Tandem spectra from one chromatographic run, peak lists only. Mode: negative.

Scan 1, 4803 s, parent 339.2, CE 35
#m/z  Relative intensity
321.4  999
183.0  284
323.3  205
295.3  69
170.1  42

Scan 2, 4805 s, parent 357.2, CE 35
#m/z  Relative intensity
339.3  999
341.3  102
323.3  58

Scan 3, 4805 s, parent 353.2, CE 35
#m/z  Relative intensity
335.3  999
337.4  162
259.3  144
309.2  61
317.1  50
295.4  47

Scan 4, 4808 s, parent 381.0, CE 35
#m/z  Relative intensity
231.1  999
363.1  980
168.8  862
362.4  535
337.0  514
119.0  415
338.2  327
331.1  240
269.5  217
213.2  193

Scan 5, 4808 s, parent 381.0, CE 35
#m/z  Relative intensity
363.4  999
337.5  391
314.0  340
364.5  319
137.0  239
119.1  228
269.4  168
319.4  146
211.0  126
345.0  114

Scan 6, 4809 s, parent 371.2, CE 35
#m/z  Relative intensity
353.2  999
325.3  52
327.4  49

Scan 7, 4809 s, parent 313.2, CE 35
#m/z  Relative intensity
295.3  999
269.3  299
267.3  192
297.3  180
251.4  136
185.0  98
197.3  70
213.6  66
296.1  61
293.2  60

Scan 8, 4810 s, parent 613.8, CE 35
#m/z  Relative intensity
596.3  999
594.8  746
451.4  477
459.0  442
568.2  421
567.2  390
236.9  378
605.1  344
553.5  313
469.0  312

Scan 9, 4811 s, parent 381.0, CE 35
#m/z  Relative intensity
230.9  999
363.2  930
119.0  792
169.0  671
362.3  307
287.4  294
361.2  289
380.9  266
337.4  245
352.2  217

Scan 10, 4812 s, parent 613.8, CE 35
#m/z  Relative intensity
595.3  999
516.2  673
567.2  644
517.0  640
472.1  490
570.0  478
567.9  459
577.6  456
481.3  436
597.3  352

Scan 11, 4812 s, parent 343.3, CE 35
#m/z  Relative intensity
325.3  999
297.1  77
299.2  73
327.1  62
285.3  52
301.8  48
315.4  47
269.2  44

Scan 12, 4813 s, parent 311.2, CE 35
#m/z  Relative intensity
183.0  999
293.2  857
267.2  318
311.4  209
184.0  128
249.3  87
269.2  79
197.2  78
265.0  62
255.3  57

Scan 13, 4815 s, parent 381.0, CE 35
#m/z  Relative intensity
363.4  999
231.0  662
118.9  480
169.0  441
251.0  270
180.8  222
337.5  172
361.1  167
345.2  134
362.1  132

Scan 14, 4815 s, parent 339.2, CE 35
#m/z  Relative intensity
321.3  999
183.0  240
323.3  142
339.3  41

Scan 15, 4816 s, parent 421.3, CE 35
#m/z  Relative intensity
357.2  999
403.4  794
325.5  478
339.4  344
329.3  320
374.8  313
377.1  198
405.1  162
385.3  132
313.1  130

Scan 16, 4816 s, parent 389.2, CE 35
#m/z  Relative intensity
372.3  999
275.9  287
173.1  263
346.3  230
219.0  197
317.5  188
217.4  161
205.0  116
371.2  95

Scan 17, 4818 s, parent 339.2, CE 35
#m/z  Relative intensity
321.3  999
183.0  242
323.2  133
295.2  71
184.0  57

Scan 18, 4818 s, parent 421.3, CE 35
#m/z  Relative intensity
403.3  999
357.4  907
339.4  443
325.4  349
392.2  341
376.4  210
227.0  200
404.1  160
387.1  130
343.6  119

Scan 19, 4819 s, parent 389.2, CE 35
#m/z  Relative intensity
371.3  999
345.2  224
219.2  210
353.2  118
205.1  100
372.3  94
191.1  88
172.9  87
339.1  85
355.4  63

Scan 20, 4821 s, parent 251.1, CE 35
#m/z  Relative intensity
251.2  999
209.2  581
207.2  276
223.0  150
233.1  144
208.0  88
214.9  73
189.2  70
111.0  60
203.2  53

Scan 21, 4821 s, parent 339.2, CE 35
#m/z  Relative intensity
321.3  999
183.0  295
323.4  210
184.0  71
295.0  64
275.2  43

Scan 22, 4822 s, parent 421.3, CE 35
#m/z  Relative intensity
403.3  999
357.2  805
325.4  543
339.2  233
341.4  230
377.2  210
403.9  198
375.3  195
389.5  183
359.0  170

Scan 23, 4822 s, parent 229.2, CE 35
#m/z  Relative intensity
211.1  999
183.1  213
184.9  210
213.0  198
157.1  59
193.2  56
92.9  54

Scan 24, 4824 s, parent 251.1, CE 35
#m/z  Relative intensity
251.1  999
209.3  381
233.2  327
207.0  246
236.2  101
208.5  71
222.0  70
169.0  68
223.2  65
194.8  52

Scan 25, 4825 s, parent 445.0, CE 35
#m/z  Relative intensity
381.1  999
426.2  50
401.2  43
427.5  41

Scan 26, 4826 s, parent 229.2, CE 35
#m/z  Relative intensity
211.1  999
185.0  196
183.3  141
129.8  113
193.1  96
209.1  92
229.3  82
185.9  50
199.2  45
171.0  45

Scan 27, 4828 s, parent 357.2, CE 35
#m/z  Relative intensity
339.3  999
341.3  131
323.3  83
285.2  43
313.3  43

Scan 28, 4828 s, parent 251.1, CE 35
#m/z  Relative intensity
251.2  999
209.1  540
206.8  297
183.1  202
208.0  117
233.3  116
179.2  88
202.9  87
215.1  87
169.0  70

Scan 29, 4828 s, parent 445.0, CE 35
#m/z  Relative intensity
381.1  999
427.3  112
400.4  59
426.4  41

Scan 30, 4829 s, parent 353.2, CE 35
#m/z  Relative intensity
335.2  999
259.3  196
337.4  184
309.0  138
317.1  79
297.3  49
311.2  42

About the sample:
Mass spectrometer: LTQ-FT (Thermo Fisher Scientific)
Sample: blank or medium control
Study: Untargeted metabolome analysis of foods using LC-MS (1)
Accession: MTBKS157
